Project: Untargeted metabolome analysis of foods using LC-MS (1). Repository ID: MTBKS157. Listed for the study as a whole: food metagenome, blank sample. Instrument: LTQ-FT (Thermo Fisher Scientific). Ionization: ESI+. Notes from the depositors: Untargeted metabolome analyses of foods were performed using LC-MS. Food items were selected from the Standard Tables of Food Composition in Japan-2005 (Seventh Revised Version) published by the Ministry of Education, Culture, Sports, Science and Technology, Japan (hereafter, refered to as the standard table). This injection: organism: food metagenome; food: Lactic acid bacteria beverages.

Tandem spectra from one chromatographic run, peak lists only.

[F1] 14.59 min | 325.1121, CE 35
126.904   8; 144.898   11; 162.901   17; 229.007   9; 240.969   8; 258.861   17; 268.184   10; 271.007   25; 288.871   100; 306.967   29.

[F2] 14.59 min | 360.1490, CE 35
179.871   4; 288.932   12; 307.025   7; 324.268   11; 324.982   100; 342.218   19; 342.904   66.

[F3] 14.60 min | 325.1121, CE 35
146.025   13; 163.806   7; 248.134   8; 254.060   9; 260.114   7; 268.210   8; 269.182   21; 271.999   30; 290.124   100; 308.120   43.

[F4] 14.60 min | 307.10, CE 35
126.945   8; 144.972   9; 162.887   5; 229.089   6; 243.089   8; 247.101   6; 261.118   10; 271.127   17; 279.006   9; 288.971   100.

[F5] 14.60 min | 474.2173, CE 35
162.864   28; 270.912   4; 288.814   13; 293.989   17; 306.969   4; 311.690   21; 324.842   100; 342.992   55; 456.135   14.

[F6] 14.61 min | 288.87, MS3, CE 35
127.055   21; 145.015   9; 173.023   17; 203.031   11; 211.007   11; 223.221   23; 228.926   25; 242.894   26; 253.069   32; 271.092   100.

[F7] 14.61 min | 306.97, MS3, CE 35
152.888   16; 199.044   30; 210.162   19; 229.126   44; 240.982   18; 243.125   17; 265.151   13; 271.152   54; 278.882   43; 288.961   100.

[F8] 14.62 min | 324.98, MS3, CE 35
127.176   16; 145.012   36; 162.946   100; 253.134   19; 270.976   8; 288.743   70; 295.060   8.

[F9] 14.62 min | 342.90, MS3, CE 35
149.052   21; 163.010   70; 284.184   75; 295.874   100; 298.308   39; 324.360   67.

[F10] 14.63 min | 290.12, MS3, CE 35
208.091   68; 272.117   100.

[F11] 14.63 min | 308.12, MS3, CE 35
145.703   80; 190.951   27; 219.975   13; 241.205   91; 259.528   19; 266.121   21; 272.373   10; 280.214   35; 290.328   100.

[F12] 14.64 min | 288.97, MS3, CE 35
108.985   17; 126.983   24; 200.785   12; 223.236   13; 229.109   22; 242.927   28; 253.190   11; 259.204   21; 261.201   25; 271.070   100.
